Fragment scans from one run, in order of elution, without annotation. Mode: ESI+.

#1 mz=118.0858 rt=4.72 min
118.087 (100), 118.115 (12), 118.175 (8)

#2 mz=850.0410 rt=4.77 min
175.005 (5), 179.073 (5), 208.064 (5), 245.939 (6), 349.204 (5), 472.944 (7), 473.288 (6), 523.946 (6), 543.960 (6), 656.001 (5), 675.988 (12), 807.999 (100), 809.007 (21), 850.044 (31)

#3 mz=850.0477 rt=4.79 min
227.921 (4), 299.925 (7), 311.193 (4), 339.947 (5), 391.952 (4), 401.144 (5), 449.943 (5), 451.954 (6), 675.975 (12), 676.978 (5), 693.993 (4), 807.994 (100), 809.003 (17), 850.045 (42)

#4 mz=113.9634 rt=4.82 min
103.012 (21), 107.939 (20), 113.963 (100)

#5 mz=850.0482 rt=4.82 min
245.933 (10), 299.927 (7), 320.929 (6), 357.952 (6), 431.940 (6), 543.967 (6), 563.976 (11), 589.340 (6), 635.991 (9), 655.943 (6), 675.973 (12), 807.996 (100), 808.996 (24), 850.054 (42)

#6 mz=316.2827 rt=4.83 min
111.115 (17), 149.058 (100), 150.066 (26), 214.214 (17), 250.250 (39), 257.214 (17), 271.147 (19), 278.255 (17), 280.264 (77), 281.262 (20), 291.092 (22), 299.166 (84), 300.249 (19), 316.279 (65)

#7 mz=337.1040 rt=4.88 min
85.097 (6), 137.093 (6), 177.069 (8), 207.144 (9), 208.997 (7), 220.216 (9), 223.031 (6), 279.221 (7), 281.022 (10), 313.144 (7), 313.211 (6), 317.209 (15), 335.221 (42), 337.101 (100)

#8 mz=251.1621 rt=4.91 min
115.952 (7), 147.119 (10), 192.931 (8), 217.152 (6), 227.966 (7), 245.970 (4), 248.005 (6), 251.163 (100)

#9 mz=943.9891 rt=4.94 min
171.094 (10), 265.157 (7), 296.068 (8), 343.286 (10), 366.697 (12), 478.928 (9), 505.592 (9), 507.315 (11), 618.120 (8), 667.784 (11), 810.086 (8), 899.509 (7), 907.243 (8), 943.989 (100)

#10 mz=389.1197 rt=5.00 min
111.115 (16), 113.964 (32), 132.061 (18), 149.026 (20), 183.179 (21), 193.066 (19), 211.930 (54), 229.942 (100), 245.111 (14), 272.999 (34), 327.113 (27), 361.102 (16), 366.097 (44), 384.111 (64)

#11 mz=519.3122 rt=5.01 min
243.051 (23), 265.146 (22), 270.209 (25), 279.102 (21), 359.214 (23), 365.198 (29), 369.252 (22), 370.231 (22), 421.245 (28), 441.316 (24), 497.973 (22), 509.890 (23), 517.318 (28), 519.318 (100)

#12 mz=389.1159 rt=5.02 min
85.103 (20), 129.984 (18), 149.027 (17), 178.083 (27), 211.932 (37), 229.141 (17), 229.939 (100), 286.144 (22), 329.238 (19), 345.185 (21), 353.281 (16), 361.108 (29), 366.101 (42), 384.112 (84)

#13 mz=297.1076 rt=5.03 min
125.099 (21), 135.116 (11), 165.130 (16), 175.110 (12), 253.220 (12), 255.225 (16), 257.241 (30), 275.257 (14), 277.205 (13), 279.169 (5), 280.121 (13), 295.026 (15), 295.143 (10), 297.108 (100)

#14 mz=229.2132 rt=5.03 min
89.061 (17), 97.098 (14), 127.100 (18), 181.942 (18), 183.029 (5), 211.106 (4), 229.214 (100)

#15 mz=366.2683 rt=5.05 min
110.071 (19), 135.077 (10), 156.073 (14), 157.092 (11), 163.071 (10), 248.102 (11), 263.134 (9), 320.271 (8), 341.234 (7), 348.265 (36), 349.143 (9), 349.252 (13), 350.262 (11), 366.271 (100)

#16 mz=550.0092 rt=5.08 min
115.960 (100), 184.956 (21), 202.967 (21), 229.920 (31), 248.922 (18), 337.098 (17), 343.906 (19), 376.197 (18), 431.940 (17), 433.947 (26), 466.557 (21), 525.983 (17), 526.991 (37), 538.484 (20)

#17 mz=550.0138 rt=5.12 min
115.961 (100), 133.965 (58), 233.977 (80), 247.937 (61), 256.977 (76), 334.218 (83), 335.204 (67), 339.219 (62), 389.060 (69), 479.243 (78), 508.982 (65), 526.998 (56), 547.295 (67), 547.340 (74)

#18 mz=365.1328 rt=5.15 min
123.112 (27), 163.114 (26), 190.952 (32), 299.131 (81), 300.143 (36), 303.151 (37), 322.163 (36), 336.911 (46), 340.152 (24), 342.186 (26), 347.256 (32), 352.192 (30), 363.216 (100), 363.299 (37)

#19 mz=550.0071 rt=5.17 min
115.958 (100), 123.041 (45), 153.087 (43), 166.932 (42), 176.145 (54), 229.921 (80), 289.141 (42), 317.159 (44), 321.927 (83), 327.164 (45), 327.202 (55), 489.294 (43), 508.978 (55), 548.350 (54)

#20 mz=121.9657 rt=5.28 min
97.950 (8), 103.957 (11), 107.955 (6), 112.958 (5), 121.965 (100)

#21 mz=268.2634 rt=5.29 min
95.085 (9), 140.984 (7), 147.115 (11), 209.094 (8), 209.112 (11), 211.210 (11), 212.045 (9), 213.178 (7), 228.229 (8), 229.228 (9), 238.256 (11), 249.148 (8), 250.261 (7), 268.260 (100)

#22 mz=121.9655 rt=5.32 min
79.053 (8), 103.954 (43), 111.969 (12), 121.965 (100)

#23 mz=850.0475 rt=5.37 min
245.940 (5), 319.929 (4), 321.140 (5), 339.932 (4), 412.935 (4), 460.986 (4), 474.961 (4), 543.962 (11), 563.958 (6), 675.979 (15), 808.001 (100), 808.995 (21), 809.996 (4), 850.047 (37)

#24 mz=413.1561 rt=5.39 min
181.065 (27), 183.016 (25), 197.039 (24), 285.153 (29), 331.097 (43), 349.111 (100), 351.162 (25), 366.068 (26), 367.123 (74), 368.126 (32), 372.130 (35), 385.135 (67), 408.152 (25), 411.324 (26)

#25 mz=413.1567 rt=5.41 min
112.969 (19), 167.042 (24), 185.023 (24), 266.997 (19), 331.104 (28), 338.288 (19), 349.111 (24), 367.121 (100), 368.120 (23), 372.122 (32), 383.131 (30), 385.126 (50), 390.136 (51), 411.321 (23)

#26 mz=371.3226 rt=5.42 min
105.031 (7), 129.049 (16), 142.980 (13), 149.066 (10), 259.194 (16), 268.262 (100), 269.266 (21), 287.180 (8), 311.209 (7), 334.237 (11), 343.209 (8), 349.119 (14), 367.125 (14), 371.325 (28)

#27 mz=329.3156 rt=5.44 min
149.059 (100), 171.120 (10), 173.120 (9), 188.032 (10), 199.970 (7), 201.164 (8), 203.130 (13), 268.262 (79), 269.266 (10), 279.874 (11), 292.728 (10), 310.237 (11), 327.141 (8), 329.320 (55)

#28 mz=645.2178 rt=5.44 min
105.035 (16), 133.102 (7), 149.060 (100), 150.062 (27), 265.018 (7), 283.024 (10), 315.128 (73), 316.122 (11), 329.243 (5), 332.147 (12), 333.145 (6), 333.212 (6), 337.116 (11), 645.222 (87)

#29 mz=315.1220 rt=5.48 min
86.095 (20), 105.035 (19), 115.114 (13), 123.114 (11), 129.023 (13), 141.073 (11), 149.060 (100), 151.116 (13), 193.116 (12), 254.186 (12), 259.173 (10), 268.269 (37), 269.266 (16), 313.321 (56)

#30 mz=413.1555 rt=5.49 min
112.090 (20), 230.974 (20), 250.975 (25), 264.070 (24), 325.167 (26), 331.110 (32), 349.118 (100), 350.111 (33), 367.125 (64), 373.130 (20), 390.134 (33), 394.319 (26), 397.184 (38), 411.234 (50)

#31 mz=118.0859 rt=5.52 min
112.896 (3), 118.087 (100)

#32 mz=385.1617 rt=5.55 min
95.085 (12), 124.075 (14), 159.075 (32), 166.090 (16), 182.078 (13), 228.229 (12), 231.009 (11), 282.277 (22), 295.128 (12), 313.916 (12), 327.141 (15), 345.215 (10), 368.331 (14), 369.275 (100)

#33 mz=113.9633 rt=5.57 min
108.958 (20), 113.963 (100)

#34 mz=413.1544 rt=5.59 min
196.017 (26), 237.110 (23), 347.101 (55), 349.117 (41), 365.091 (28), 367.124 (36), 368.128 (29), 369.124 (23), 385.138 (65), 390.144 (100), 391.135 (31), 395.127 (25), 408.143 (44), 409.166 (33)

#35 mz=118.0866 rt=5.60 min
107.944 (12), 118.085 (100)

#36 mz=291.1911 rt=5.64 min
156.975 (12), 200.159 (10), 202.122 (10), 223.132 (8), 226.195 (8), 249.110 (10), 250.967 (8), 257.184 (7), 267.971 (15), 274.182 (7), 275.004 (10), 275.207 (13), 289.126 (13), 291.190 (100)

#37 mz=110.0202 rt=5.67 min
87.002 (20), 95.970 (11), 98.512 (100), 98.587 (3), 99.013 (38)

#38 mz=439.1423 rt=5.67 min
191.053 (6), 193.000 (6), 243.019 (7), 261.062 (6), 289.142 (14), 313.137 (6), 315.213 (6), 331.182 (6), 333.173 (14), 338.226 (6), 359.189 (100), 360.183 (11), 393.098 (7), 439.143 (27)

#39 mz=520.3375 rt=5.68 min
105.103 (13), 141.168 (11), 144.089 (12), 180.112 (12), 184.073 (83), 185.076 (17), 203.102 (14), 235.032 (11), 244.235 (12), 327.230 (11), 357.179 (11), 397.883 (10), 502.322 (19), 520.333 (100)

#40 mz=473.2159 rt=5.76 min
159.109 (7), 195.081 (9), 200.057 (6), 201.078 (10), 239.151 (9), 269.887 (8), 271.194 (8), 316.187 (6), 337.114 (7), 367.143 (10), 393.320 (9), 455.262 (6), 468.146 (6), 473.212 (100)

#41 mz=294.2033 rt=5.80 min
99.048 (13), 107.086 (11), 163.116 (11), 181.163 (16), 205.067 (16), 235.203 (11), 241.136 (16), 255.120 (13), 269.081 (11), 271.095 (55), 272.099 (16), 275.199 (33), 292.198 (14), 294.207 (100)

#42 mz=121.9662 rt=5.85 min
113.960 (15), 121.966 (100)

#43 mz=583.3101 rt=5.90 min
123.040 (8), 153.091 (8), 194.124 (8), 293.218 (9), 302.271 (8), 309.131 (8), 311.150 (10), 327.023 (8), 349.169 (9), 362.888 (8), 439.409 (9), 503.356 (100), 504.361 (16), 505.350 (11)

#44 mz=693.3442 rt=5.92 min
221.136 (1), 239.083 (2), 287.142 (1), 337.103 (2), 337.144 (2), 347.183 (2), 393.298 (2), 399.175 (10), 407.178 (2), 413.266 (1), 573.388 (9), 574.405 (3), 613.454 (3), 693.345 (100)

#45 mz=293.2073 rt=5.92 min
191.141 (11), 201.072 (17), 215.127 (10), 235.173 (13), 241.043 (13), 250.965 (9), 253.088 (10), 269.066 (12), 269.105 (9), 273.136 (11), 274.167 (13), 277.222 (10), 291.186 (21), 293.209 (100)

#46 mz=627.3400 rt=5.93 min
251.109 (17), 253.104 (17), 275.259 (23), 313.232 (19), 345.245 (17), 358.228 (18), 365.137 (17), 397.207 (20), 455.183 (17), 467.264 (19), 547.380 (100), 548.393 (17), 589.395 (17), 612.461 (19)

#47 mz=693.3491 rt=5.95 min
282.018 (57), 337.243 (48), 347.193 (100), 348.188 (54), 349.149 (60), 350.190 (64), 351.190 (48), 359.182 (53), 367.212 (49), 393.324 (67), 399.266 (65), 438.319 (52), 593.420 (68), 613.449 (48)

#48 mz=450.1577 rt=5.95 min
197.039 (54), 227.090 (61), 307.158 (72), 347.186 (100), 371.291 (55), 385.851 (69), 391.132 (66), 409.148 (57), 410.148 (53), 425.147 (56), 427.147 (84), 439.363 (58), 448.357 (84), 450.153 (70)

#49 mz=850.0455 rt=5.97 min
245.941 (6), 248.916 (6), 334.998 (5), 451.274 (5), 543.957 (8), 563.951 (14), 566.960 (5), 625.068 (5), 656.000 (6), 675.981 (12), 767.518 (12), 768.508 (5), 808.004 (100), 809.006 (23)

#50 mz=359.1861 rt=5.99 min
107.087 (14), 143.070 (6), 148.987 (16), 150.976 (6), 163.076 (19), 175.141 (6), 231.164 (7), 233.020 (7), 271.181 (8), 285.894 (7), 296.294 (100), 297.295 (23), 357.344 (20), 359.186 (19)

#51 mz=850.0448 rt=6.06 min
237.952 (5), 245.939 (4), 317.938 (5), 358.933 (4), 359.018 (4), 471.961 (5), 543.954 (6), 655.951 (6), 655.988 (4), 675.960 (11), 676.000 (9), 807.999 (100), 809.001 (18), 850.044 (43)

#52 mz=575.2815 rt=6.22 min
258.250 (2), 279.233 (2), 291.239 (2), 293.203 (3), 305.204 (2), 306.235 (2), 307.225 (14), 308.218 (3), 411.320 (2), 455.343 (6), 456.329 (2), 495.323 (3), 495.394 (3), 575.281 (100)

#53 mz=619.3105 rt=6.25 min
195.060 (1), 237.075 (1), 239.084 (2), 283.106 (1), 287.157 (1), 307.230 (1), 337.105 (1), 349.235 (1), 499.361 (9), 500.363 (5), 515.350 (1), 539.346 (2), 617.344 (2), 619.310 (100)

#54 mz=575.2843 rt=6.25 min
143.005 (19), 243.169 (20), 271.222 (22), 289.154 (20), 301.273 (35), 307.228 (75), 308.230 (21), 327.201 (47), 471.333 (21), 495.390 (100), 496.403 (41), 535.380 (24), 573.308 (28), 575.284 (82)

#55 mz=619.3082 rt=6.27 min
249.106 (2), 307.199 (3), 319.224 (7), 321.245 (4), 325.178 (2), 335.124 (4), 337.102 (2), 338.115 (2), 349.177 (2), 499.360 (8), 539.346 (4), 539.416 (9), 617.360 (4), 619.312 (100)

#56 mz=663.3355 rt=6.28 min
177.113 (1), 195.064 (1), 213.045 (1), 239.082 (1), 243.117 (2), 319.219 (1), 365.137 (2), 372.240 (1), 543.385 (11), 544.387 (3), 561.395 (1), 563.401 (1), 583.434 (2), 663.336 (100)

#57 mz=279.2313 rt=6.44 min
139.115 (29), 161.136 (17), 163.157 (33), 201.007 (15), 201.119 (25), 211.102 (15), 219.151 (33), 229.943 (16), 233.129 (18), 238.182 (18), 249.186 (13), 255.080 (19), 277.230 (18), 279.228 (100)

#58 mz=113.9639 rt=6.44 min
103.950 (10), 113.964 (100)

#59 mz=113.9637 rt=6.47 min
108.961 (26), 113.961 (100)

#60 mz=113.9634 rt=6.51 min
83.059 (23), 113.966 (100)

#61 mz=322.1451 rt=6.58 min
153.033 (3), 193.066 (3), 197.025 (4), 215.034 (4), 279.110 (3), 280.121 (4), 287.239 (4), 297.116 (4), 297.136 (4), 299.131 (100), 300.133 (14), 305.247 (9), 320.231 (5), 322.144 (11)

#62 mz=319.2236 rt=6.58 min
119.078 (5), 159.005 (6), 195.007 (7), 200.943 (10), 247.132 (5), 254.252 (7), 272.855 (5), 273.134 (5), 297.132 (11), 299.134 (12), 303.248 (5), 317.118 (7), 317.207 (11), 319.223 (100)

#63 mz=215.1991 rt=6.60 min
95.085 (8), 97.097 (15), 103.073 (10), 113.971 (10), 121.102 (5), 139.106 (8), 172.952 (6), 172.999 (7), 175.951 (9), 177.157 (7), 190.968 (7), 196.136 (10), 215.198 (100)

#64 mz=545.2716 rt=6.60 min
97.102 (3), 197.153 (4), 217.122 (3), 267.117 (3), 273.140 (3), 286.053 (3), 300.292 (3), 305.125 (3), 305.201 (4), 329.192 (3), 501.393 (3), 516.132 (4), 543.337 (5), 545.272 (100)

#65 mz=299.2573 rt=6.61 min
99.043 (82), 99.086 (85), 107.077 (61), 131.974 (72), 133.110 (75), 177.163 (62), 179.137 (61), 216.121 (86), 239.247 (100), 244.214 (79), 257.259 (59), 276.266 (79), 279.223 (86), 295.979 (66)

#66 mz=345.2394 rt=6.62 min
183.130 (3), 235.203 (4), 240.230 (4), 290.249 (4), 298.333 (4), 301.208 (6), 326.349 (4), 327.233 (6), 327.342 (4), 329.258 (4), 329.311 (6), 343.186 (3), 343.265 (3), 345.238 (100)

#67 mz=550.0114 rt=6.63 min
85.100 (24), 115.960 (100), 133.965 (42), 253.911 (23), 287.861 (22), 337.109 (24), 355.874 (21), 379.180 (29), 428.278 (22), 523.955 (29), 526.981 (35), 529.355 (22), 539.010 (20), 547.282 (21)

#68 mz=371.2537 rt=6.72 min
101.061 (12), 147.067 (28), 151.077 (10), 175.046 (10), 181.080 (13), 203.029 (11), 242.181 (23), 259.135 (15), 268.263 (12), 324.326 (14), 363.204 (12), 369.200 (13), 369.260 (17), 371.254 (100)

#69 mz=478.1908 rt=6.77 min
287.162 (21), 307.134 (24), 351.248 (20), 357.209 (45), 375.215 (100), 376.223 (46), 401.232 (29), 417.337 (21), 437.167 (58), 438.165 (28), 455.170 (50), 456.184 (25), 457.165 (24), 476.298 (30)

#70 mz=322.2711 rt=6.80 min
149.097 (4), 153.091 (4), 179.105 (4), 259.236 (4), 262.171 (6), 277.241 (4), 281.128 (4), 287.161 (5), 299.123 (2), 319.165 (5), 320.240 (6), 322.267 (100)

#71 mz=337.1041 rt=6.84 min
100.073 (6), 197.026 (7), 207.075 (6), 209.084 (5), 215.040 (8), 293.118 (6), 293.209 (9), 294.128 (4), 295.133 (7), 313.144 (78), 314.150 (19), 315.151 (7), 335.254 (17), 337.105 (100)

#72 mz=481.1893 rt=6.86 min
129.063 (5), 204.002 (5), 205.019 (11), 205.203 (4), 223.206 (14), 241.217 (17), 265.124 (4), 331.188 (5), 355.191 (8), 375.224 (10), 401.235 (100), 402.236 (36), 403.236 (5), 481.193 (52)

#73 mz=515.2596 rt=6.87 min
109.065 (13), 139.113 (12), 251.082 (14), 265.135 (12), 345.231 (12), 369.293 (13), 397.274 (14), 435.358 (14), 456.067 (13), 471.229 (13), 472.247 (12), 473.215 (11), 513.353 (100), 515.260 (79)

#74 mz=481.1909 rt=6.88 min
111.084 (5), 160.987 (5), 241.206 (9), 241.231 (6), 331.191 (9), 375.221 (11), 399.235 (8), 401.233 (100), 402.238 (23), 403.243 (6), 442.254 (7), 479.201 (5), 479.315 (6), 481.190 (36)

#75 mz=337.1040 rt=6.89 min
147.119 (6), 219.090 (4), 263.237 (5), 293.119 (6), 294.122 (5), 295.131 (4), 298.140 (4), 299.253 (4), 313.148 (65), 314.147 (16), 317.213 (5), 334.137 (4), 335.254 (14), 337.105 (100)

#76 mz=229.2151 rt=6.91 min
97.069 (12), 97.099 (6), 107.088 (8), 111.119 (7), 131.104 (5), 135.102 (7), 137.138 (9), 186.945 (5), 189.994 (7), 193.194 (5), 195.993 (7), 205.987 (7), 211.200 (5), 229.213 (100)

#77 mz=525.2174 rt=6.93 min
89.058 (5), 178.999 (5), 249.041 (7), 313.147 (5), 331.195 (5), 401.233 (11), 402.233 (3), 443.265 (9), 445.259 (100), 446.267 (25), 447.263 (5), 454.953 (3), 523.221 (4), 525.219 (40)

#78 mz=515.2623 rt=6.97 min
89.059 (3), 143.104 (3), 177.108 (3), 239.145 (5), 245.055 (3), 303.146 (3), 327.163 (3), 330.220 (3), 332.159 (3), 347.250 (3), 435.370 (11), 490.087 (2), 513.358 (13), 515.264 (100)

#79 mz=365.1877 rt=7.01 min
279.103 (8), 281.115 (10), 283.135 (11), 297.110 (7), 299.128 (28), 301.144 (43), 319.155 (100), 320.157 (18), 324.160 (14), 337.166 (43), 338.165 (8), 340.176 (8), 342.171 (66), 360.181 (8)

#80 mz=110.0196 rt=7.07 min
89.505 (29), 98.512 (100), 99.015 (22), 100.238 (17), 106.409 (11)

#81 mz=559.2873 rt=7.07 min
89.066 (6), 117.093 (6), 141.164 (5), 145.095 (5), 177.116 (8), 241.253 (7), 283.175 (12), 333.152 (7), 479.395 (100), 480.399 (30), 481.410 (6), 497.397 (6), 557.467 (6), 559.291 (46)

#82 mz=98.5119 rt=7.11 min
87.008 (20), 98.512 (100)

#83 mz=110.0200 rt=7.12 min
87.008 (44), 99.015 (100), 99.948 (39)

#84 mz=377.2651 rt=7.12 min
195.130 (13), 228.158 (25), 228.913 (20), 233.149 (14), 293.104 (13), 313.144 (24), 313.213 (14), 313.269 (15), 331.169 (12), 338.187 (17), 372.199 (15), 375.108 (13), 375.174 (14), 377.271 (100)

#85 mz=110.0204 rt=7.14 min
88.526 (2), 88.536 (2), 89.510 (7), 94.412 (6), 97.515 (8), 98.511 (100), 99.517 (14), 110.021 (5)

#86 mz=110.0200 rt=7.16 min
81.933 (40), 87.003 (67), 90.009 (84), 90.951 (50), 96.008 (33), 98.994 (48), 99.013 (100), 100.030 (16)

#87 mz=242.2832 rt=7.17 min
111.078 (47), 125.093 (43), 127.152 (48), 138.077 (15), 200.205 (100), 205.196 (44)

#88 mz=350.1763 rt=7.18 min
151.021 (4), 219.082 (3), 225.055 (3), 257.092 (3), 307.135 (13), 308.144 (5), 309.151 (12), 325.156 (8), 327.160 (100), 328.165 (17), 329.173 (4), 333.271 (3), 348.257 (2), 350.180 (7)

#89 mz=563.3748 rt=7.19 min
193.066 (4), 305.116 (6), 306.138 (4), 307.133 (8), 307.225 (3), 308.148 (7), 309.152 (20), 325.148 (13), 326.150 (3), 327.161 (100), 328.164 (16), 329.163 (3), 330.183 (3), 563.369 (29)

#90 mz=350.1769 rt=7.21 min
180.997 (5), 183.006 (6), 215.036 (6), 221.097 (6), 227.054 (5), 305.111 (4), 307.137 (10), 309.152 (10), 310.155 (5), 325.144 (6), 326.164 (4), 327.161 (100), 328.166 (22), 350.175 (8)

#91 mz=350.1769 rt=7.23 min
112.965 (3), 151.020 (4), 180.995 (3), 215.034 (3), 239.235 (11), 240.240 (3), 313.272 (19), 314.276 (9), 325.146 (4), 326.163 (3), 327.159 (100), 328.162 (19), 331.280 (17), 332.281 (3)

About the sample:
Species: Homo sapiens
Instrument: maXis
Preparation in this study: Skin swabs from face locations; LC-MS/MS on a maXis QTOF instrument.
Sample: time: day 14, 88 hours after use; treatment: Colgate facial cleanser; material: facial skin swab
Study: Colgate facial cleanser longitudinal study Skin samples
